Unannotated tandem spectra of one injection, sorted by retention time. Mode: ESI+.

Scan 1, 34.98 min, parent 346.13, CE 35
300.12 | 999
328.99 | 573
283.15 | 454
232.86 | 85
264.97 | 64
275.06 | 59
311.15 | 39
180.00 | 34
293.08 | 30

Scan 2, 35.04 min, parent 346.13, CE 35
300.13 | 999
329.00 | 519
283.09 | 400
264.96 | 71
232.94 | 67
275.04 | 47
311.20 | 32

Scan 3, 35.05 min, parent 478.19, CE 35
433.03 | 999
212.01 | 183
443.31 | 117
460.73 | 76
320.10 | 73
463.33 | 67
374.95 | 65
403.89 | 58
262.38 | 51
331.34 | 50
385.17 | 42
359.08 | 42
438.07 | 36
390.27 | 33

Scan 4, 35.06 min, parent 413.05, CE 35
369.05 | 999
327.17 | 194
394.71 | 70
301.17 | 40
287.11 | 35
372.98 | 33
377.06 | 31

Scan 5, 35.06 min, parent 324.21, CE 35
268.14 | 999

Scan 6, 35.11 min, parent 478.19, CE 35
433.07 | 999

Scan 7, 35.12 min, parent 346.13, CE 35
300.15 | 999
329.03 | 491
283.05 | 455
232.89 | 95
328.41 | 65
265.05 | 63
275.11 | 61
311.00 | 34
292.90 | 32
237.10 | 32
180.01 | 30

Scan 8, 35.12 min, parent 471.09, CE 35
453.31 | 999
409.12 | 671
452.21 | 647
345.07 | 509
395.87 | 416
379.19 | 382
427.18 | 361
411.05 | 311
393.92 | 255
305.20 | 252
368.74 | 251
184.21 | 230
313.93 | 203
437.72 | 201
202.89 | 193
227.05 | 183
182.65 | 163
375.52 | 159
341.02 | 145
378.28 | 137
462.51 | 134
339.63 | 130
315.99 | 101
442.57 | 98
175.04 | 97
390.22 | 90
245.27 | 88
243.00 | 84

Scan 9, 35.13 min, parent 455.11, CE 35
329.09 | 999
393.10 | 175
395.14 | 88
184.90 | 65
267.16 | 61
311.12 | 44
437.23 | 42
353.02 | 40

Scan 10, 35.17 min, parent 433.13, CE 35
126.88 | 999
306.90 | 105
299.03 | 61
289.06 | 50
201.10 | 45

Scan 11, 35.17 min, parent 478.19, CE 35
433.08 | 999
460.15 | 59
456.96 | 48
417.58 | 43
452.20 | 42
469.82 | 32
418.35 | 32

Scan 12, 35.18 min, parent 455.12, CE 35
329.07 | 999
393.21 | 150
395.20 | 113
184.99 | 66
267.05 | 57
437.02 | 40
310.97 | 36

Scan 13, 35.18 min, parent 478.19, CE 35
434.21 | 999
433.55 | 754
460.60 | 414
461.30 | 277
463.90 | 231
414.92 | 202
450.67 | 181
216.84 | 146
435.08 | 83
407.55 | 82
470.58 | 79
301.27 | 69
438.73 | 67
245.00 | 64
418.48 | 59
143.17 | 57
441.58 | 56
239.17 | 54
397.13 | 52
232.07 | 50
247.13 | 49
392.37 | 49
332.14 | 47
285.41 | 45
326.40 | 44
269.38 | 44
196.65 | 42
415.87 | 41

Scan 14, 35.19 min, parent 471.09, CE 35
453.19 | 999
411.15 | 781
345.18 | 464
369.15 | 311
409.08 | 248
381.01 | 209
378.14 | 205
427.37 | 190
395.95 | 177
355.68 | 168
442.27 | 162
221.07 | 134
245.92 | 129
446.70 | 127
350.46 | 122
341.60 | 101
438.78 | 98
319.18 | 92
170.01 | 90
324.35 | 87
464.30 | 86
327.05 | 84
399.25 | 82
362.62 | 81
452.22 | 79
379.43 | 63
304.88 | 53
227.17 | 52

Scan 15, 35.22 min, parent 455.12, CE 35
329.10 | 999
393.12 | 169
395.24 | 95
185.02 | 77
267.05 | 54
353.11 | 52
437.23 | 31
311.08 | 30

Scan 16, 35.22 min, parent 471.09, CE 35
453.30 | 999
345.10 | 924
452.20 | 917
396.28 | 281
427.16 | 242
434.39 | 237
439.62 | 214
441.18 | 203
463.22 | 199
447.36 | 195
461.61 | 194
395.28 | 180
379.35 | 156
301.33 | 149
329.55 | 144
254.34 | 130
363.06 | 118
419.48 | 117
378.04 | 117
189.08 | 114
369.16 | 112
317.17 | 108
225.93 | 107
239.07 | 103
315.13 | 99
364.83 | 96
273.26 | 93
426.06 | 90

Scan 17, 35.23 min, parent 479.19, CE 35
434.16 | 999
433.03 | 342
375.96 | 266
461.19 | 148
375.22 | 103
462.28 | 100
280.95 | 98
470.91 | 86
317.10 | 77
396.27 | 71
347.71 | 70
212.26 | 68
402.10 | 68
443.17 | 68
435.27 | 60
261.31 | 58
365.42 | 54
457.65 | 53
297.25 | 49
448.00 | 49
390.86 | 49
259.19 | 49
142.94 | 48
413.47 | 39
325.22 | 38
408.27 | 36
154.91 | 35
381.23 | 34

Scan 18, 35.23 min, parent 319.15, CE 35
277.11 | 999
284.11 | 670
302.11 | 209
301.09 | 157

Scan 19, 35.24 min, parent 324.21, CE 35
268.14 | 999
212.05 | 31

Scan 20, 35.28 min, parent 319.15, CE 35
277.13 | 999
284.12 | 673
302.08 | 180
301.17 | 170

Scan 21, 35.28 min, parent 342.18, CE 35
324.77 | 999
162.79 | 691
323.95 | 445
297.12 | 230
116.94 | 108
179.97 | 107
178.98 | 78
278.81 | 49

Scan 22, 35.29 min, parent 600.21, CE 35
468.19 | 999
424.26 | 175
556.26 | 82
220.06 | 37

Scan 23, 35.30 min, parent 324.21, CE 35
268.11 | 999
212.04 | 30

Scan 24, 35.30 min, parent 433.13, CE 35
126.99 | 999
127.89 | 551
416.11 | 292
389.26 | 145
307.18 | 111
415.29 | 102
398.26 | 100
308.11 | 98
427.76 | 85
284.72 | 74
200.92 | 73
210.07 | 68
352.30 | 65
290.04 | 60
334.86 | 57
425.18 | 54
299.19 | 41
202.03 | 41
417.11 | 41
314.91 | 37
164.04 | 37
385.49 | 36
195.95 | 33
353.19 | 30

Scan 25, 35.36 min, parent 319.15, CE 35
277.13 | 999
284.11 | 710
302.05 | 209
301.17 | 174

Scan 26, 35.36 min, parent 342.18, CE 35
324.81 | 999
162.97 | 715
324.18 | 291
116.98 | 132
297.09 | 113
323.47 | 90
162.36 | 53
180.06 | 50
179.04 | 43

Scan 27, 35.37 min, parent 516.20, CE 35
472.24 | 999
443.27 | 460
310.22 | 190
455.17 | 137
292.15 | 125
354.28 | 93
387.23 | 85
275.22 | 58
293.12 | 35

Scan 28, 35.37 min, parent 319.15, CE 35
278.15 | 999
285.13 | 760
303.09 | 246
302.10 | 238
277.24 | 167
284.23 | 56

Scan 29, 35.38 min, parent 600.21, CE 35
468.16 | 999
424.19 | 232
556.31 | 116
555.26 | 42
220.01 | 41

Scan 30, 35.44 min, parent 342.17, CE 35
324.70 | 999
162.84 | 574
323.57 | 87
116.98 | 72

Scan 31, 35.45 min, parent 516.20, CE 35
472.24 | 999
443.27 | 515
310.13 | 198
292.15 | 149
455.23 | 115
354.19 | 77
387.19 | 73
275.14 | 42

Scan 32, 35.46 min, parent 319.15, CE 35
278.17 | 999
285.10 | 739
303.18 | 242
302.15 | 223
277.16 | 200
284.28 | 123

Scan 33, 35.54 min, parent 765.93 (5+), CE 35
918.73 | 999
754.55 | 570
914.41 | 358
886.21 | 299
857.63 | 185
731.43 | 166
886.92 | 141
913.76 | 118
858.27 | 65
928.48 | 61
882.10 | 58
935.43 | 52
750.62 | 49
852.83 | 47
943.39 | 46
756.70 | 41
736.08 | 40
751.77 | 40
829.12 | 38
724.30 | 37
871.22 | 37
740.29 | 34
743.15 | 34
911.43 | 34
932.65 | 33
909.85 | 33
853.48 | 33
924.46 | 32

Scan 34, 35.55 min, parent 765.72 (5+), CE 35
918.57 | 999
886.32 | 491
914.32 | 476
754.65 | 370
857.54 | 349
731.43 | 180
875.65 | 114
929.18 | 96
747.56 | 81
920.68 | 68
913.56 | 65
904.37 | 58
909.62 | 55
882.13 | 54
907.25 | 52
742.75 | 46
887.19 | 45
921.69 | 45
853.56 | 43
900.61 | 43
725.70 | 43
885.04 | 39
709.37 | 38
744.90 | 38
928.42 | 38
876.28 | 37
930.77 | 37
917.49 | 36

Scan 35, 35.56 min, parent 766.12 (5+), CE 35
918.41 | 999
886.28 | 681
919.26 | 632
914.08 | 600
754.63 | 541
857.53 | 356
753.50 | 196
875.22 | 133
909.67 | 129
914.83 | 121
731.33 | 106
882.68 | 97
731.95 | 93
750.63 | 93
755.38 | 90
887.42 | 88
727.88 | 81
929.13 | 79
736.35 | 77
751.40 | 76
881.79 | 76
740.02 | 71
933.38 | 68
877.38 | 66
904.39 | 64
868.60 | 61
876.46 | 59
735.08 | 58

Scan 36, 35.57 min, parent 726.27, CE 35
460.10 | 999
331.12 | 402
478.19 | 198
708.27 | 99
597.06 | 98
308.05 | 74
385.45 | 45
640.39 | 43
313.96 | 32
648.14 | 31

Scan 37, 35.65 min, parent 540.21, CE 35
274.12 | 999
522.17 | 235
292.06 | 110
256.89 | 63

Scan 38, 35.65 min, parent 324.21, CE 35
268.12 | 999

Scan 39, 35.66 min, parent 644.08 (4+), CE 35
571.95 | 999
861.32 | 182
622.11 | 128
542.26 | 111
862.32 | 81
615.10 | 62
566.29 | 51
568.72 | 47
533.01 | 35
758.91 | 30

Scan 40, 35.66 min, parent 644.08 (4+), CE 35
571.93 | 999
861.32 | 213
542.07 | 89
622.10 | 79
615.07 | 72
532.90 | 69
566.25 | 48
801.18 | 48
601.13 | 43
610.21 | 39
758.23 | 38
568.98 | 36
862.25 | 36

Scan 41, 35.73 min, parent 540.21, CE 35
274.11 | 999
522.12 | 231
292.13 | 125
256.84 | 38

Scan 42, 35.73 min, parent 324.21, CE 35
268.13 | 999
212.08 | 34

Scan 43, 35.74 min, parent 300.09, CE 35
178.94 | 999
121.83 | 65
282.07 | 54

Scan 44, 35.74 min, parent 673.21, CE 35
655.33 | 999
611.39 | 500
443.24 | 400
507.21 | 387
541.27 | 372
610.37 | 335
457.10 | 282
456.27 | 256
564.67 | 248
570.69 | 243
511.06 | 193
230.39 | 186
636.98 | 169
478.39 | 162
371.20 | 161
656.78 | 151
533.95 | 147
425.25 | 142
421.04 | 127
493.03 | 126
490.99 | 122
631.35 | 115
575.07 | 111
559.29 | 102
426.73 | 101
538.10 | 100
558.05 | 97
547.08 | 97

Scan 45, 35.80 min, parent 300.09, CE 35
178.97 | 999
121.90 | 94
282.22 | 44

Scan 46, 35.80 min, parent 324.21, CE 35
268.11 | 999
212.03 | 39

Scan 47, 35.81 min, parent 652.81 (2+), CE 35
444.31 | 999
861.28 | 631
501.95 | 307
817.44 | 300
862.36 | 175
558.79 | 173
445.40 | 157
557.40 | 145
688.30 | 145
566.43 | 134
559.50 | 126
818.52 | 74
643.92 | 73
843.21 | 68
345.29 | 51
1002.65 | 46
945.50 | 46
670.35 | 44
615.32 | 40
1131.56 | 36
617.42 | 32
601.53 | 32

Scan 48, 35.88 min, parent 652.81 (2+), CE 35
444.35 | 999
861.32 | 597
817.40 | 271
559.12 | 246
502.01 | 201
688.35 | 184
862.31 | 178
566.53 | 145
445.36 | 122
643.94 | 118
557.42 | 99
818.46 | 81
345.19 | 62
1002.47 | 55
615.50 | 51
843.29 | 50
689.40 | 45
617.26 | 42
799.51 | 36

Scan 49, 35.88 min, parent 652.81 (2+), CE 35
444.29 | 999
861.31 | 639
862.26 | 317
502.02 | 306
559.16 | 291
817.39 | 288
445.31 | 220
688.33 | 174
557.52 | 124
644.12 | 122
818.43 | 120
615.41 | 84
566.30 | 80
345.28 | 75
689.27 | 54
863.39 | 46
843.21 | 46
670.44 | 46
1003.48 | 41
960.26 | 40
746.30 | 38
256.17 | 37
617.30 | 34
560.32 | 32
566.94 | 32
799.46 | 31

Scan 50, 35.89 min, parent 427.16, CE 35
295.08 | 999
282.08 | 79
150.08 | 35

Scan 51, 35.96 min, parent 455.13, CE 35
229.20 | 999
437.26 | 724
289.09 | 607
329.15 | 515
436.63 | 474
411.25 | 416
308.12 | 353
292.81 | 349
445.06 | 344
438.30 | 323
275.11 | 302
390.46 | 299
393.00 | 299
185.02 | 297
415.03 | 268
448.49 | 241
286.79 | 238
202.90 | 216
227.26 | 200
298.13 | 186
212.29 | 185
199.08 | 183
418.27 | 183
381.35 | 178
405.08 | 156
425.31 | 155
323.00 | 152
306.86 | 147

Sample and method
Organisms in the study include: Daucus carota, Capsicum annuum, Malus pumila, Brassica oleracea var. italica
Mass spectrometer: LTQ-FT (Thermo Fisher Scientific)
Run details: isolate: KDRI2022_SE62_KP003; tissue: root; organism: Daucus carota
Dataset: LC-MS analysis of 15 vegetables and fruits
